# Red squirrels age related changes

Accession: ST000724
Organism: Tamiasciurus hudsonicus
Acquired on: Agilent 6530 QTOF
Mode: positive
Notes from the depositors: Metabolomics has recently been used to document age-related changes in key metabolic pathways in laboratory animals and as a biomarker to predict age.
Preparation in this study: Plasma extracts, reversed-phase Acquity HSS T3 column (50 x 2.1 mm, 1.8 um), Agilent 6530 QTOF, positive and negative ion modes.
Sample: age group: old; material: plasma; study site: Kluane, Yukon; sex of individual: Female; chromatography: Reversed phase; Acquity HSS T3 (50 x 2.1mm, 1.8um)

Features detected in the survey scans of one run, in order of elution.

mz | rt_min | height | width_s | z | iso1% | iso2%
169.125 | 23.90 | 4.2e3 | 3 | - | - | -
637.958 | 23.90 | 2.8e3 | 2 | - | - | -
189.638 | 23.91 | 1.2e4 | 3 | - | - | -
299.295 | 23.91 | 4.9e3 | 3 | - | - | -
789.570 | 23.91 | 3.1e3 | 4 | 2 | 85 | -
848.561 | 23.92 | 1.5e4 | 3 | 2 | 98 | -
566.876 | 23.92 | 1.2e4 | 3 | - | - | -
585.359 | 23.92 | 1.1e4 | 3 | 1 | 39 | 20
322.679 | 23.92 | 1.1e4 | 4 | 2 | 35 | -
578.453 | 23.92 | 1.1e4 | 2 | 1 | 39 | -
575.362 | 23.92 | 1.0e4 | 4 | 2 | 63 | -
442.322 | 23.92 | 8.2e3 | 3 | 2 | 64 | -
576.363 | 23.92 | 7.5e3 | 3 | 2 | 54 | -
631.353 | 23.92 | 6.9e3 | 5 | 1 | 42 | -
74.097 | 23.92 | 6.6e3 | 5 | - | - | -
323.680 | 23.92 | 5.8e3 | 2 | 2 | 36 | -
434.144 | 23.92 | 5.3e3 | 4 | 1 | 46 | -
688.332 | 23.92 | 4.8e3 | 3 | 1 | 56 | -
847.567 | 23.92 | 3.9e3 | 3 | 2 | 93 | -
343.193 | 23.92 | 3.3e3 | 3 | 2 | 38 | -
574.369 | 23.92 | 3.2e3 | 3 | - | - | -
642.324 | 23.92 | 2.9e3 | 3 | - | - | -
649.331 | 23.92 | 9.0e3 | 5 | 1 | 41 | 52
313.691 | 23.92 | 5.9e3 | 6 | 2 | 43 | -
843.057 | 23.92 | 2.9e3 | 2 | - | - | -
831.575 | 23.93 | 1.9e4 | 3 | 2 | 99 | -
833.071 | 23.93 | 1.1e4 | 3 | 2 | 85 | -
294.178 | 23.93 | 3.7e3 | 5 | - | - | -
419.352 | 23.93 | 3.0e3 | 4 | - | - | -
674.350 | 23.93 | 2.9e3 | 6 | 1 | 58 | -
823.576 | 23.94 | 1.5e4 | 3 | 2 | 103 | -
815.580 | 23.94 | 1.3e4 | 3 | 2 | 104 | -
568.368 | 23.94 | 4.7e3 | 3 | 2 | 57 | -
558.379 | 23.95 | 1.4e4 | 4 | 2 | 56 | -
672.338 | 23.95 | 6.4e3 | 4 | 1 | 55 | -
915.144 | 23.95 | 4.1e3 | 3 | 1 | 75 | -
627.340 | 23.95 | 4.0e3 | 7 | 1 | 56 | 37
562.452 | 23.95 | 3.9e3 | 5 | 1 | 55 | -
431.354 | 23.96 | 1.4e4 | 3 | 1 | 27 | -
550.391 | 23.96 | 1.1e4 | 3 | - | - | -
